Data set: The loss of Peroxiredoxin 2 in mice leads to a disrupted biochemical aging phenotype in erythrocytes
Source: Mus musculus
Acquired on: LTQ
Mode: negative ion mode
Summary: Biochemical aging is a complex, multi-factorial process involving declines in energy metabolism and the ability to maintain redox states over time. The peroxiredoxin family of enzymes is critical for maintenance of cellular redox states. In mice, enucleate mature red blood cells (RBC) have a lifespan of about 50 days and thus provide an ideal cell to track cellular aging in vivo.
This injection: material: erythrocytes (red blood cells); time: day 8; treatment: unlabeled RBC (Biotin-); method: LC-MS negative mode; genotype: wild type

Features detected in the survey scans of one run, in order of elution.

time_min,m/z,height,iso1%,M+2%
5.08,449.2,4.4e3,-,-
5.08,377.2,4.4e3,-,-
5.08,414.0,4.0e3,-,-
5.08,275.0,3.9e3,-,-
5.08,268.4,2.9e3,-,-
5.08,428.6,2.8e3,-,-
5.08,544.3,2.4e3,44,-
5.08,380.2,2.1e3,-,-
5.08,685.4,1.8e3,-,-
5.08,543.1,1.7e3,-,-
5.08,442.6,1.4e3,-,-
5.08,498.0,1.3e3,-,-
5.08,527.3,1.2e3,-,-
5.08,455.3,1.2e3,-,-
5.08,311.2,8.5e3,-,-
5.08,267.2,8.1e3,-,-
5.08,378.8,4.7e3,-,-
5.08,170.2,2.9e3,-,-
5.08,371.1,2.5e3,-,-
5.08,579.8,2.0e3,-,-
5.08,308.4,1.6e3,-,-
5.08,520.8,1.4e3,37,-
5.08,564.6,1.2e3,-,-
5.08,634.1,1.2e3,-,-
5.08,566.2,1.2e3,-,-
5.08,576.3,1.2e3,-,-
5.08,828.3,1.2e3,-,-
5.08,422.4,1.1e3,-,-
5.08,667.0,1.1e3,-,-
5.09,649.1,2.2e3,-,-
5.09,400.1,2.2e3,-,-
5.09,684.3,2.0e3,-,-
5.09,512.0,1.3e3,-,-
5.09,479.3,1.2e3,-,-
5.09,391.1,1.2e3,-,-
5.09,465.4,1.2e3,-,-
5.10,266.4,1.2e4,-,-
5.10,265.3,5.5e3,-,-
5.10,583.5,4.4e3,-,-
5.10,357.8,2.4e3,-,-
5.10,766.2,2.3e3,-,-
5.10,462.2,1.8e3,-,-
5.10,751.5,1.8e3,-,-
5.10,486.5,1.7e3,-,-
5.11,206.4,1.2e4,-,-
5.11,348.8,8.8e3,-,-
5.11,327.3,7.5e3,-,-
5.11,286.5,5.2e3,-,-
5.11,698.1,2.1e3,57,-
5.11,440.3,2.0e3,-,-
5.11,436.5,2.0e3,-,-
5.11,419.3,1.8e3,-,-
5.11,473.1,1.8e3,-,-
5.11,142.2,1.7e3,-,-
5.11,762.1,1.5e3,-,-
5.11,796.1,1.4e3,-,-
5.11,594.2,1.3e3,-,-
5.11,588.3,1.2e3,-,-
5.11,344.2,7.0e3,-,-
5.11,424.1,5.3e3,-,-
5.11,301.4,2.5e3,-,-
5.11,717.3,1.8e3,-,-
5.11,525.2,1.6e3,-,-
5.11,876.3,1.3e3,-,-
5.12,794.0,6.0e3,-,-
5.12,242.4,4.4e3,-,-
5.12,363.5,4.2e3,-,-
5.12,376.4,3.9e3,-,-
5.12,728.3,3.9e3,-,-
5.12,524.5,2.2e3,-,-
5.12,304.5,1.9e3,-,-
5.12,410.6,1.6e3,-,-
5.12,582.2,1.5e3,-,-
5.12,307.0,1.3e3,-,-
5.12,386.1,1.1e3,-,-
5.13,338.0,9.9e3,-,-
5.13,337.2,4.6e3,-,-
5.13,246.2,2.7e3,-,-
5.13,499.0,1.6e3,-,-
5.14,353.2,1.3e4,-,-
5.14,356.4,2.7e3,-,-
5.14,779.8,2.6e3,-,-
5.14,413.3,2.6e3,-,-
5.14,554.4,2.6e3,-,-
5.14,517.3,1.9e3,-,-
5.14,604.2,1.8e3,-,-
5.14,712.3,5.1e3,50,-
5.14,887.2,2.7e3,-,-
5.14,273.3,2.6e3,-,-
5.15,390.0,1.5e4,-,-
5.15,370.8,1.2e4,-,-
5.15,371.8,1.0e4,-,-
5.15,389.3,6.6e3,-,-
5.15,263.2,6.3e3,-,-
5.15,375.1,5.6e3,-,-
5.15,393.0,4.3e3,-,-
5.15,292.2,4.1e3,-,-
5.15,843.2,3.9e3,-,-
5.15,880.1,3.4e3,-,-
5.15,859.0,3.1e3,-,-
5.15,734.3,2.6e3,-,-
5.15,461.1,2.5e3,-,-
5.15,792.2,2.4e3,-,-
5.15,392.0,2.4e3,-,-
5.15,434.3,1.3e3,-,-
5.15,504.0,1.2e3,-,-
5.15,565.9,1.2e3,-,-
5.15,502.4,1.1e3,-,-
5.16,373.9,8.1e3,-,-
5.16,144.3,6.3e3,-,-
5.16,884.0,4.5e3,-,-
5.16,365.3,2.9e3,-,-
5.16,750.4,2.8e3,-,-
5.16,429.0,2.5e3,-,-
5.16,478.3,1.6e3,-,-
5.16,487.5,1.5e3,-,-
5.16,401.7,1.3e3,-,-
5.16,561.4,1.1e3,-,-
5.17,362.8,1.4e4,37,-
5.17,301.2,9.6e3,22,-
5.17,364.0,6.0e3,-,-
5.17,330.1,5.7e3,-,-
5.17,873.2,3.4e3,-,-
5.17,426.3,3.2e3,-,-
5.17,431.3,2.2e3,-,-
5.17,396.4,1.8e3,-,-
5.17,322.4,1.3e3,-,-
5.17,412.2,1.3e3,-,-
5.17,533.3,1.3e3,-,-
5.17,810.1,1.2e3,-,-
5.17,626.4,1.1e3,-,-
5.17,291.2,8.5e3,-,-
5.17,378.0,5.3e3,-,-
5.17,656.3,3.2e3,-,-
5.17,878.0,1.8e3,-,-
5.17,601.0,1.5e3,-,-
5.17,850.3,1.3e3,-,-
5.18,266.4,1.5e4,-,-
5.18,265.3,6.4e3,-,-
5.18,413.0,3.9e3,-,-
5.18,556.0,3.3e3,-,-
5.18,489.1,2.3e3,-,-
5.18,814.3,1.6e3,-,-
5.18,889.0,1.6e3,-,-
5.18,781.2,1.5e3,-,-
5.19,290.2,7.1e3,-,-
5.19,756.2,6.4e3,43,-
5.19,416.2,5.5e3,-,-
5.19,715.4,2.7e3,-,-
5.19,288.2,2.6e3,-,-
5.19,806.2,2.3e3,-,-
5.19,689.4,1.7e3,-,-
5.19,732.3,1.2e3,-,-
5.20,790.4,4.4e3,80,-
5.20,795.2,3.7e3,-,-
5.20,401.1,2.6e3,-,-
5.20,768.3,2.0e3,-,-
5.20,691.3,1.9e3,-,-
5.20,767.3,1.9e3,79,-
5.20,491.7,1.5e3,-,-
5.20,773.7,1.3e3,-,-
5.20,463.6,1.5e4,-,-
5.20,241.2,1.4e4,28,-
5.20,372.1,9.3e3,-,-
5.20,464.2,8.6e3,-,-
5.20,822.2,7.1e3,-,-
5.20,856.0,5.6e3,-,-
5.20,465.0,4.8e3,-,-
5.20,740.3,4.3e3,-,-
5.20,306.2,3.6e3,-,-
5.20,457.4,3.2e3,-,-
5.20,560.3,2.7e3,-,-
5.20,196.1,2.5e3,-,-
5.20,809.0,2.4e3,-,-
5.20,513.2,2.2e3,-,-
5.20,444.2,2.2e3,-,-
5.20,778.7,2.0e3,-,-
5.20,658.3,1.1e3,-,-
5.21,399.2,9.4e3,-,-
5.21,221.4,8.7e3,-,-
5.21,404.3,8.1e3,-,-
5.21,866.1,7.0e3,-,-
5.21,316.6,5.5e3,-,-
5.21,776.7,5.5e3,-,-
5.21,391.2,3.9e3,-,-
5.21,821.2,3.8e3,-,-
5.21,779.5,3.7e3,-,-
5.21,462.7,3.3e3,-,-
5.21,348.4,3.1e3,-,-
5.21,364.4,2.6e3,-,-
5.21,752.3,2.4e3,-,-
5.21,713.2,1.8e3,-,-
5.21,580.2,1.6e3,-,-
5.21,592.5,1.2e3,-,-
5.21,695.3,1.2e3,-,-
5.22,329.0,1.3e4,-,-
5.22,770.1,8.2e3,44,15
5.22,885.0,5.7e3,-,-
5.22,385.3,5.7e3,-,-
5.22,320.6,5.6e3,-,-
5.22,762.5,5.0e3,-,-
5.22,424.5,5.0e3,-,-
5.22,778.3,4.3e3,-,-
5.22,623.3,3.2e3,-,-
5.22,609.1,2.3e3,-,-
5.22,681.6,2.3e3,-,-
5.22,407.8,2.1e3,-,-
5.22,678.1,2.1e3,-,-
5.22,518.4,1.9e3,-,-
5.22,532.4,1.7e3,-,-
5.22,441.9,1.6e3,-,-
5.22,838.0,1.6e3,-,-
5.22,466.9,1.5e3,-,-
5.22,539.5,1.5e3,-,-
5.22,540.3,1.4e3,-,-
5.22,264.2,5.7e3,-,-
5.22,843.0,4.6e3,-,-
5.22,182.2,4.5e3,-,-
5.22,390.7,3.9e3,-,-
5.22,220.3,3.1e3,-,-
5.22,716.3,3.1e3,-,-
5.22,388.5,2.7e3,-,-
5.22,559.4,2.7e3,-,-
5.22,370.4,2.5e3,-,-
5.22,260.3,2.4e3,-,-
5.22,535.5,2.3e3,-,-
5.22,750.1,2.0e3,-,-
5.22,826.3,1.7e3,-,-
5.22,674.4,1.5e3,-,-
5.22,661.3,1.4e3,-,-
5.23,359.2,1.2e4,22,-
5.23,667.5,7.3e3,-,-
5.23,120.2,4.5e3,-,-
5.23,236.3,3.1e3,-,-
5.23,259.2,2.6e3,-,-
5.23,420.5,2.5e3,-,-
5.23,530.6,2.4e3,-,-
5.23,356.1,2.2e3,-,-
5.23,247.1,2.1e3,-,-
5.23,466.1,1.6e3,-,-
5.23,216.3,1.4e3,-,-
5.24,644.1,1.2e4,-,-
5.24,235.3,1.0e4,-,-
5.24,314.4,7.9e3,-,-
5.24,570.2,7.5e3,-,-
5.24,525.3,6.1e3,-,-
5.24,470.6,5.1e3,-,-
5.24,386.4,3.6e3,-,-
5.24,630.2,3.5e3,-,-
5.24,481.2,3.1e3,-,-
5.24,755.3,2.7e3,-,-
5.24,697.1,2.5e3,-,-
5.24,516.3,1.7e3,-,-
5.24,621.5,1.5e3,-,-
5.25,295.3,1.4e4,-,-
5.25,262.1,1.2e4,-,-
5.25,645.4,9.6e3,-,-
5.25,392.7,9.5e3,-,-
5.25,411.4,6.8e3,-,-
5.25,471.4,6.5e3,-,-
5.25,485.9,6.1e3,-,-
5.25,438.3,4.7e3,-,-
5.25,434.2,4.4e3,-,-
5.25,650.3,4.3e3,37,-
5.25,510.3,3.9e3,-,-
5.25,128.1,3.9e3,-,-
5.25,460.7,3.7e3,-,-
5.25,140.4,3.3e3,-,-
5.25,506.9,3.1e3,-,-
5.25,202.2,3.0e3,-,-
5.25,461.7,2.6e3,-,-
5.25,529.4,2.6e3,-,-
5.25,735.4,1.9e3,-,-
5.25,389.1,1.4e3,-,-
5.25,453.3,1.5e4,-,-
5.25,745.2,1.0e4,-,-
5.25,417.2,9.3e3,-,-
5.25,760.6,8.9e3,-,-
5.25,433.2,6.4e3,-,-
5.25,343.3,5.8e3,-,-
5.25,431.4,5.1e3,-,-
5.25,428.4,4.3e3,-,-
5.25,484.4,4.0e3,-,-
5.25,401.3,3.8e3,-,-
5.25,437.0,3.8e3,-,-
5.25,303.4,3.7e3,-,-
5.25,830.1,3.3e3,-,-
5.25,502.9,3.1e3,-,-
5.25,170.2,2.3e3,-,-
5.25,514.3,2.2e3,-,-
5.25,408.4,2.2e3,-,-
5.25,531.5,2.2e3,-,-
5.25,890.1,1.4e3,-,-
5.26,397.3,1.6e4,44,-
5.26,791.9,1.4e4,68,-
5.26,357.1,1.2e4,-,-
5.26,464.4,1.2e4,37,-
5.26,419.1,1.0e4,-,-
5.26,418.4,9.1e3,-,-
5.26,311.3,9.0e3,-,-
5.26,442.6,5.7e3,-,-
5.26,763.2,4.3e3,-,-
5.26,174.2,3.6e3,-,-
5.26,830.6,3.1e3,-,-
5.26,290.3,2.6e3,-,-
5.26,639.3,2.4e3,-,-
5.26,557.0,1.6e3,-,-
5.27,842.1,7.9e3,-,-
5.27,406.3,6.9e3,-,-
5.27,730.3,6.8e3,-,-
5.27,289.1,6.4e3,-,-
5.27,432.3,4.5e3,-,-
5.27,729.7,3.9e3,-,-
5.27,435.2,2.6e3,-,-
5.27,351.2,2.6e3,-,-
5.27,308.3,2.5e3,-,-
5.27,248.4,1.9e3,-,-
5.27,605.8,1.5e3,-,-
5.28,288.6,4.9e3,-,-
5.28,552.2,4.7e3,-,-
5.28,439.3,1.5e4,-,-
5.28,736.4,1.3e4,-,-
5.28,238.4,1.3e4,-,-
5.28,327.2,1.1e4,-,-
5.28,226.3,8.4e3,-,-
5.28,208.3,7.5e3,-,-
5.28,335.1,6.7e3,-,-
5.28,526.3,5.2e3,-,-
5.28,761.9,4.4e3,-,-
5.28,421.2,3.5e3,-,-
5.29,874.2,1.4e4,-,-
5.29,866.1,1.4e4,71,-
5.29,280.3,1.4e4,-,-
5.29,720.3,1.4e4,-,-
5.29,101.2,1.3e4,-,-
5.29,307.3,9.6e3,-,-
5.29,490.4,9.0e3,38,-
5.29,876.1,8.6e3,-,-
5.29,637.3,8.0e3,-,-
5.29,808.0,7.4e3,-,-
5.29,805.1,7.2e3,62,-
5.29,237.3,7.2e3,-,-
5.29,125.2,6.7e3,-,-
5.29,528.3,6.7e3,-,-
5.29,854.2,6.2e3,-,-
5.29,141.2,6.1e3,-,-
5.29,910.2,4.9e3,-,-
5.29,863.1,4.7e3,-,-
5.29,748.4,4.5e3,-,-
5.29,500.1,4.1e3,-,-
5.29,100.4,3.8e3,-,-
5.29,690.6,3.5e3,-,-
5.30,879.9,1.4e4,56,-
5.30,258.3,1.3e4,-,-
5.30,149.2,1.2e4,-,-
5.30,809.1,1.2e4,-,-
5.30,375.2,1.2e4,-,-
5.30,271.3,1.2e4,-,-
5.30,558.2,1.2e4,-,-
5.30,272.3,1.0e4,-,-
5.30,501.3,9.7e3,-,-
5.30,430.8,9.6e3,-,-
5.30,564.3,9.3e3,-,-
5.30,155.1,8.2e3,-,-
5.30,342.2,7.1e3,-,-
5.30,612.6,6.8e3,-,-
5.30,499.5,6.7e3,-,-
5.30,451.4,6.7e3,-,-
5.30,563.3,6.3e3,-,-
5.30,698.2,6.3e3,-,-
5.30,482.2,5.3e3,-,-
5.30,930.6,4.9e3,-,-
5.30,524.5,4.8e3,-,-
5.30,654.2,4.5e3,-,-
5.30,740.2,4.1e3,-,-
5.30,337.0,4.1e3,-,-
5.30,547.5,1.4e4,-,-
5.30,460.2,1.4e4,-,-
5.30,267.2,1.3e4,-,-
5.30,790.4,1.3e4,-,-
5.30,361.1,1.3e4,-,-
5.30,779.6,1.2e4,-,-
5.30,122.2,1.1e4,-,-
5.30,211.4,8.1e3,-,-
5.30,527.2,8.1e3,-,-
5.30,548.5,8.1e3,-,-
5.30,774.4,8.0e3,-,-
5.30,147.1,7.9e3,-,-
5.30,263.1,7.2e3,-,-
5.30,268.3,6.6e3,-,-
5.30,230.1,6.1e3,-,-
5.30,741.2,6.1e3,-,-
5.30,802.5,6.0e3,-,-
5.30,507.5,5.7e3,-,-
5.30,798.0,5.4e3,-,-
5.30,714.5,5.2e3,-,-
5.30,306.2,4.2e3,-,-
5.30,652.1,4.2e3,-,-
5.30,689.5,4.0e3,-,-
5.30,127.2,3.9e3,-,-
